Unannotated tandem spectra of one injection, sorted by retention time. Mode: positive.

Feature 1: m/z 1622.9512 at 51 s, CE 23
151.0101, 763
152.6004, 810
156.6024, 808
158.8915, 999
194.9816, 741
223.2392, 827
243.5599, 779
244.6434, 803
428.3425, 833
477.1482, 907
510.2693, 766
781.9892, 935
1051.8192, 852
1093.0100, 870

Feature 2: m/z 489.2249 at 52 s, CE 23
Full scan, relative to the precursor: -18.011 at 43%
112.1041, 973
211.0487, 781
320.1151, 935
345.7310, 827
403.6539, 999
420.0877, 954
456.7656, 950

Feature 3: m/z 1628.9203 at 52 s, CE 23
172.8457, 810
175.8041, 796
182.9276, 632
213.2169, 707
228.0309, 826
311.4656, 724
445.8777, 756
470.9948, 875
635.5956, 713
987.7863, 792
1349.2538, 999

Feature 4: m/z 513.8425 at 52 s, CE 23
137.0465, 999
277.3148, 840
322.8633, 785
374.4144, 810

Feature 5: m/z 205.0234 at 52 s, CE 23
47.9932, 87
84.9596, 99
88.9781, 237
205.0231, 999

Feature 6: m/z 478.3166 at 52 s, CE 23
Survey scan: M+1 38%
67.0524, 949
69.0755, 964
70.9081, 867
76.0253, 825
97.0223, 906
98.1206, 999
126.0878, 877
143.9643, 874
219.9612, 894
314.2483, 958

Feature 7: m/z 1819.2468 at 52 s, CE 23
164.7764, 919
301.9754, 886
365.9323, 999
417.8572, 756
642.5107, 847
687.4470, 865
893.6647, 970
1010.3679, 985
1506.6125, 952

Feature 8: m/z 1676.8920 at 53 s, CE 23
187.6632, 905
213.4280, 795
297.7177, 941
384.2288, 999
843.2513, 953

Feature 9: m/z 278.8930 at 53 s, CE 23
54.0811, 552
57.9064, 556
58.9874, 617
91.8961, 599
114.9094, 603
147.1507, 567
185.1805, 521
202.0656, 999
228.9339, 758

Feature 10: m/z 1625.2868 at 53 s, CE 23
370.8484, 866
404.3122, 988
460.5287, 842
470.6627, 941
738.5295, 999

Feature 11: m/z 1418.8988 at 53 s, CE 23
208.5886, 888
256.4979, 864
344.2068, 824
360.6543, 999
533.9020, 896

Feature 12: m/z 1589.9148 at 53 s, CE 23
172.1463, 821
192.6281, 978
338.2980, 844
557.4976, 811
614.6696, 995
721.0514, 802
1317.3817, 999

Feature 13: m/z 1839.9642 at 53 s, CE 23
150.9827, 846
151.3441, 839
307.5074, 979
392.5031, 941
606.6272, 932
960.6649, 870
1182.0303, 999
1303.7896, 934
1404.0049, 932
1543.7974, 951

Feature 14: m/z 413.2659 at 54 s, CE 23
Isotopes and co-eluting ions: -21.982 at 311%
55.3232, 177
55.8361, 184
78.8795, 171
114.5233, 159
147.6109, 153
192.4030, 208
413.2659, 999

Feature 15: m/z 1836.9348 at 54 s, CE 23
1407.5581, 879
1423.5695, 897
1601.5376, 999
1626.1719, 933

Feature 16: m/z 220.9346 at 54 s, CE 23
54.8934, 171
90.9767, 999
106.0128, 176
192.2243, 196
212.0645, 179

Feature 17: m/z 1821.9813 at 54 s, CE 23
161.5399, 701
189.0961, 749
214.9312, 757
257.6635, 798
517.5992, 816
612.0376, 719
658.2421, 999
715.3643, 851
861.4453, 764
1226.6121, 811
1301.7891, 937
1319.4688, 804

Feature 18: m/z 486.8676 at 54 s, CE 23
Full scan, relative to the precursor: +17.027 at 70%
51.7397, 740
59.0618, 848
59.1536, 813
59.1730, 839
65.1966, 999
66.8485, 781
70.5948, 748
123.7878, 903
133.4410, 761
141.3564, 871
169.5563, 733
185.3824, 730
372.0476, 759
391.1495, 745

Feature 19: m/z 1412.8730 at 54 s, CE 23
152.0047, 935
205.1118, 983
297.8778, 921
640.6262, 935
685.1888, 858
928.2354, 999

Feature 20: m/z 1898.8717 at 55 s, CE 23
200.3822, 731
216.6477, 839
219.0805, 753
277.6853, 785
338.2248, 751
407.5252, 780
450.1748, 795
846.8417, 999
1130.2083, 851
1143.0635, 919
1180.3279, 842
1552.8832, 851
1810.8531, 861

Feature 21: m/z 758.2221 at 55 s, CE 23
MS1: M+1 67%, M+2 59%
149.0449, 115
167.0557, 68
221.0846, 85
225.0436, 115
239.0956, 182
281.0509, 260
295.1040, 68
299.0616, 999
355.0697, 397
359.0283, 341
415.0368, 416
429.0878, 536
503.1074, 562
758.2253, 59

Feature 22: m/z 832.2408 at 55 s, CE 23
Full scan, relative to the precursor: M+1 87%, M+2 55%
159.8945, 78
221.0847, 154
239.0945, 119
281.0508, 134
299.0622, 261
355.0700, 999
363.1295, 83
415.0369, 94
429.0897, 176
503.1083, 80

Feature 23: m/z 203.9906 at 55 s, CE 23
78.0502, 141
82.0344, 179
88.9780, 229
179.8551, 149
203.9907, 999

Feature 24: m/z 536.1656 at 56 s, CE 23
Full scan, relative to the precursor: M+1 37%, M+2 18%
92.8850, 240
230.7714, 260
281.0512, 266
299.0614, 999
309.3795, 301
415.0356, 917
427.0070, 318
481.7003, 349
503.1067, 327

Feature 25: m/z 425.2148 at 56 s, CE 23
57.8894, 363
102.9453, 284
113.8764, 288
158.1664, 357
253.2972, 321
356.9671, 383
425.2144, 999

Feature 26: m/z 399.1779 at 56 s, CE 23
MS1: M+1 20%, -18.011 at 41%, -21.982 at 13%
50.0683, 21
53.0513, 29
178.9996, 26
197.7666, 26
283.8496, 26
399.1776, 999

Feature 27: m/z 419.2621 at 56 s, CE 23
78.0553, 483
84.9058, 516
117.8405, 526
165.1887, 578
184.0016, 514
185.8486, 490
202.0889, 999
203.9536, 519

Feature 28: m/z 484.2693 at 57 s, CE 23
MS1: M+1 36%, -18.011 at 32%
53.0143, 353
66.2290, 348
80.6869, 395
82.6774, 365
84.6207, 357
114.3668, 352
138.5607, 350
140.6191, 346
261.6360, 438
351.0215, 400
484.2762, 999

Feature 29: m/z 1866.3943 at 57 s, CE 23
151.9256, 977
164.6673, 999
202.6004, 793
206.2481, 820
248.3949, 870
329.5770, 793
774.9518, 915
847.5701, 863
1156.6567, 907

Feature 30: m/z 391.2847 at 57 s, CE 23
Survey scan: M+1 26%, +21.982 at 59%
61.9961, 955
83.0721, 824
145.0819, 934
147.9092, 973
202.8467, 901
301.2938, 999
324.6754, 875

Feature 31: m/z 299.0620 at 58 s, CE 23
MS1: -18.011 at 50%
63.9262, 648
63.9798, 749
77.0460, 852
167.1341, 682
299.0616, 999

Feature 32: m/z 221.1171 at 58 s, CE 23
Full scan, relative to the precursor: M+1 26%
69.9305, 52
88.9781, 65
90.9767, 268
141.8868, 59
221.1170, 999

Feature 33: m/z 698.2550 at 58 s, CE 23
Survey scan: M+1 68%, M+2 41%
217.1854, 464
221.0845, 932
239.0950, 999
257.1470, 471
273.2787, 632
295.1048, 723
369.1227, 984
447.1237, 430
568.9916, 538

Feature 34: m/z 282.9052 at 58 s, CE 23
170.1931, 990
174.0704, 955
241.8917, 999

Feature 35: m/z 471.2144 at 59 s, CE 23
53.9694, 261
54.0609, 238
55.0246, 254
64.0962, 262
222.9164, 265
261.8472, 269
296.1470, 268
471.2146, 999

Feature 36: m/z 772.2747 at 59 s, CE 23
145.9045, 526
202.0888, 999
228.9401, 578
375.1386, 513
530.4468, 496
619.1603, 544
624.7173, 561

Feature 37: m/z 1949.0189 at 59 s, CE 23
253.1731, 844
306.2825, 809
318.2145, 874
366.3825, 870
505.7009, 999
950.0397, 857
1075.0081, 870

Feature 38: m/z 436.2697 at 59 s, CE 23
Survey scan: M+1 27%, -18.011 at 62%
55.9496, 856
56.9922, 965
76.8895, 898
166.1177, 943
166.8430, 914
345.3313, 999

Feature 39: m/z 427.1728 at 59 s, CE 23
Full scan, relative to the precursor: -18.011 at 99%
79.0894, 154
113.9565, 140
180.8126, 177
267.9639, 152
294.8276, 154
427.1718, 999

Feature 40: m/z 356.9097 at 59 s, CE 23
70.0083, 935
103.0135, 914
108.1047, 999
109.9299, 945
147.8674, 850

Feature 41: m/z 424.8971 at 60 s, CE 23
249.1401, 876
252.8960, 999

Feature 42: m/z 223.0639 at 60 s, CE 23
50.9651, 123
73.0196, 109
162.0089, 135
223.0636, 999

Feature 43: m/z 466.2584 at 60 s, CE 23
193.8309, 931
293.9820, 862
321.8019, 999
447.2426, 844

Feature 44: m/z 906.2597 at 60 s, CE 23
158.1114, 538
242.8875, 465
311.9667, 477
349.0567, 400
355.0691, 999
379.4022, 439
429.0894, 674
457.3548, 400
517.8198, 403
534.9040, 420
600.9388, 460
628.9039, 398

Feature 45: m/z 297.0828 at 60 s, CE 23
53.8792, 781
55.2327, 776
57.8140, 877
61.9471, 785
65.3304, 999
96.7535, 896
256.3891, 765

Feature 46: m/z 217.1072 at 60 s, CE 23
108.9802, 177
118.9156, 182
137.1208, 152
155.0700, 241
175.1189, 187
195.1365, 164
202.1814, 174
206.8115, 141
217.1066, 999

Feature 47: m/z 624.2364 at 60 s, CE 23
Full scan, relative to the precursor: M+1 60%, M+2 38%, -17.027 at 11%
167.9767, 655
267.9179, 697
295.1046, 999
371.3934, 699
439.3754, 662

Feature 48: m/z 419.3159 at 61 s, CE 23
142.0654, 916
271.0504, 742
309.7722, 765
326.8957, 735
411.9265, 999

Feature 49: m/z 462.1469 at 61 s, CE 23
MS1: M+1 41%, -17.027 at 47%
102.0875, 999
142.0172, 939
150.9825, 927
150.9909, 953
248.0065, 903
333.0738, 928
349.8990, 871
408.2515, 885
436.5019, 945
453.9051, 984

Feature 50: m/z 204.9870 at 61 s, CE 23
67.0598, 114
88.9783, 250
204.9873, 999

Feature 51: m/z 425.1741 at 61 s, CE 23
50.9180, 421
56.0595, 438
242.2196, 421
256.2914, 456
270.2347, 461
276.3135, 538
277.9628, 460
425.1764, 999

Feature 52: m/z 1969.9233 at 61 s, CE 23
168.3640, 826
172.3484, 888
179.1273, 854
189.0636, 760
237.5755, 976
240.3472, 800
273.8642, 759
313.6190, 834
349.9991, 817
604.5157, 987
632.1075, 832
1092.9004, 893
1519.6301, 999
1921.9968, 921

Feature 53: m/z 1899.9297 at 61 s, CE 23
201.4611, 818
355.1093, 957
362.1120, 920
899.0763, 906
1537.5519, 964
1596.6271, 999

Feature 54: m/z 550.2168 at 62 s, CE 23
109.8740, 816
302.0128, 914
401.7145, 999
422.1357, 816
525.5009, 968

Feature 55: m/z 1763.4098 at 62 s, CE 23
162.8415, 836
176.8957, 999
183.2791, 905
520.0471, 785
651.6363, 812
1030.1021, 829
1245.7332, 960

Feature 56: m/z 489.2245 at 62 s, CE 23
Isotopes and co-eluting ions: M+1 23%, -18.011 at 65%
114.9328, 77
152.8180, 64
280.1098, 74
293.9051, 94
489.2253, 999

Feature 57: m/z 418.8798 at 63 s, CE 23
103.1199, 905
162.8368, 986
251.7599, 954
283.9945, 943
289.0927, 999

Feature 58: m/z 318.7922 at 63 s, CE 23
53.9608, 824
58.0547, 999
73.9817, 817
103.1087, 960
176.2075, 842

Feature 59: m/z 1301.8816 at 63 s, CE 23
243.9001, 742
369.9616, 769
434.6804, 778
480.9751, 999
632.2224, 757
636.3974, 924
774.3771, 759
1046.6407, 885

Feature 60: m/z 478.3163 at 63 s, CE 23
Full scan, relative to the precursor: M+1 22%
69.0510, 744
119.8583, 796
131.9696, 847
150.8792, 824
153.1398, 993
248.1881, 999
372.2908, 916

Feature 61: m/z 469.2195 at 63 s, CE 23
202.0656, 618
268.8591, 348
286.8246, 293
414.9797, 340
469.2195, 999

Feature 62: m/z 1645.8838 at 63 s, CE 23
163.6204, 730
209.1656, 696
332.3748, 786
533.8760, 999
672.1867, 732
1299.9825, 817

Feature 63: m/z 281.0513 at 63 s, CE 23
51.9905, 382
66.9203, 398
100.1226, 399
149.0697, 438
219.1098, 430
259.9880, 391
281.0513, 999

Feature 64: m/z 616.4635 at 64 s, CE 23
69.0323, 952
74.9745, 867
138.9807, 946
150.0470, 883
222.0019, 999
537.2079, 936

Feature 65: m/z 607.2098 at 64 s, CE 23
236.9219, 916
264.0592, 999
368.8571, 920
405.0944, 974
474.7226, 944

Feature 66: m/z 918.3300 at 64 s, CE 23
133.4659, 923
171.4732, 999
252.9247, 960
586.9739, 974
708.0232, 982

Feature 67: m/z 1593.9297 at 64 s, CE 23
168.1772, 876
206.7514, 962
336.7353, 833
440.0852, 913
453.3012, 999
468.2546, 987
477.4295, 929
531.2921, 861
625.9358, 863
776.8417, 910
1162.3738, 858

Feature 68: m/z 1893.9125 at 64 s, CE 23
219.2751, 882
276.6216, 999
476.8903, 914
485.8362, 794
655.8829, 933
668.5392, 876
810.4302, 879

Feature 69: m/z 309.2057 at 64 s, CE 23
58.9189, 803
127.0632, 860
152.9706, 999
254.0262, 921
254.8579, 859
281.1086, 869

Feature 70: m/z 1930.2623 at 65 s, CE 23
173.2760, 653
202.0888, 999
322.3201, 525
359.8554, 615
404.4229, 557
624.7159, 631
1672.8107, 633
1746.9465, 630

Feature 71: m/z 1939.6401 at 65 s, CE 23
159.2414, 834
338.1188, 649
362.4636, 816
437.2376, 700
477.7856, 795
522.1750, 999
536.9229, 672
718.1039, 727
845.9722, 767
953.5811, 840

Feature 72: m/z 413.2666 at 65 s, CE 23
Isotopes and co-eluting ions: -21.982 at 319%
52.0594, 195
61.9516, 173
161.9621, 177
163.0403, 198
232.8949, 206
413.2663, 999

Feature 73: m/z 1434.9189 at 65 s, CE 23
179.7554, 838
202.5826, 914
231.0895, 827
256.2258, 909
735.8384, 999

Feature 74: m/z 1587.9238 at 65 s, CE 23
289.5521, 999
362.6395, 897
421.6631, 944
438.7345, 992
515.9995, 839
580.8383, 903

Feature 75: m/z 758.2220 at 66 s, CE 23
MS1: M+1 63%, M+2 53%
149.0450, 130
221.0848, 98
225.0423, 92
239.0955, 157
281.0505, 323
295.1035, 77
299.0618, 999
341.0172, 81
355.0698, 470
359.0286, 300
415.0367, 392
429.0885, 770
503.1064, 566
758.2252, 100

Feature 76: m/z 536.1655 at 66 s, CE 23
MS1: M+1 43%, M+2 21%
117.0108, 292
131.8316, 254
193.0505, 264
211.9863, 232
281.0514, 402
299.0621, 999
387.2345, 269
415.0381, 688
504.9455, 294

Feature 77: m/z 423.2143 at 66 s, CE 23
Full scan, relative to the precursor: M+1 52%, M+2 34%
64.0913, 72
202.0890, 133
222.9663, 81
357.8767, 74
380.0306, 78
383.2106, 78
423.2137, 999

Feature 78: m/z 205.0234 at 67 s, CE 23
88.9782, 175
205.0229, 999

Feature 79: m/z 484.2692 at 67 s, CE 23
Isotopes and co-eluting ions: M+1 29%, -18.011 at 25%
91.0166, 291
202.0655, 527
251.2540, 310
283.7670, 320
397.3153, 344
484.2728, 999

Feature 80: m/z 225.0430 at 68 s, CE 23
161.8964, 332
179.0462, 336
225.0428, 999

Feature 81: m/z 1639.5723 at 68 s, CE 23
218.2042, 999
226.6356, 912
326.4201, 947
439.3818, 812
534.9196, 906
793.7401, 879
851.1859, 840
1221.7191, 966
1402.9316, 855

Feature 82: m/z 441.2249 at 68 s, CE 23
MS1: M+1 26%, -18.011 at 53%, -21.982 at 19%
68.8917, 50
71.9985, 45
128.0962, 48
254.8294, 46
337.1326, 42
441.2250, 999

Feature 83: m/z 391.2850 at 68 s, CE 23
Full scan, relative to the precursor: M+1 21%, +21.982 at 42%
73.4418, 742
73.5178, 838
104.5318, 704
115.8466, 999
194.1542, 899
198.7237, 766
199.7382, 760
210.0240, 913

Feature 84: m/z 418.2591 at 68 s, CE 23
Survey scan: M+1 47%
90.8718, 990
118.1408, 998
299.1932, 999
367.7889, 995

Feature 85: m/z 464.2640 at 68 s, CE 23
62.9841, 793
78.1033, 799
92.0560, 789
97.0854, 926
130.9897, 999
143.1104, 891
260.1162, 854
390.2866, 839

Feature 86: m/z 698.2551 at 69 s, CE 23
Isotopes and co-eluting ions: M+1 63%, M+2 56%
104.1359, 460
239.0953, 896
295.1028, 999
369.1200, 554
535.2712, 461
561.4890, 473

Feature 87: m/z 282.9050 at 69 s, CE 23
81.0952, 869
116.1014, 916
214.0393, 934
220.7923, 999

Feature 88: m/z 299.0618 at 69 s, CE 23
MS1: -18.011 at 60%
55.0187, 637
124.8862, 717
124.9817, 691
133.0625, 696
161.0455, 697
225.1277, 999
299.0640, 941

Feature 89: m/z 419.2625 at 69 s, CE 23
69.9367, 938
78.1068, 910
95.8667, 881
107.8716, 859
113.0588, 902
129.1567, 860
155.0887, 841
374.2662, 913
379.7376, 999

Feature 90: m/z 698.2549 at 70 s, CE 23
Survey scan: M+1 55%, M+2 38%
116.0153, 858
215.9864, 999
221.2776, 789
296.0519, 935
322.8049, 859

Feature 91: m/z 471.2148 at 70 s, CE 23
57.0864, 185
112.0942, 199
422.3273, 246
471.2127, 999

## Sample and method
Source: Homo sapiens
MS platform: Thermo Orbitrap Exploris 240
Preparation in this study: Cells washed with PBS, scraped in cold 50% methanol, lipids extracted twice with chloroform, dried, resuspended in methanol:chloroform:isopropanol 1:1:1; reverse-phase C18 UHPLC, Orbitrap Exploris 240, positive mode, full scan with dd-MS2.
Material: cultured fibroblast cells
Time: 72 hours post infection
Strain: HFF-hTERT fibroblasts
Treatment: mock infection
Project: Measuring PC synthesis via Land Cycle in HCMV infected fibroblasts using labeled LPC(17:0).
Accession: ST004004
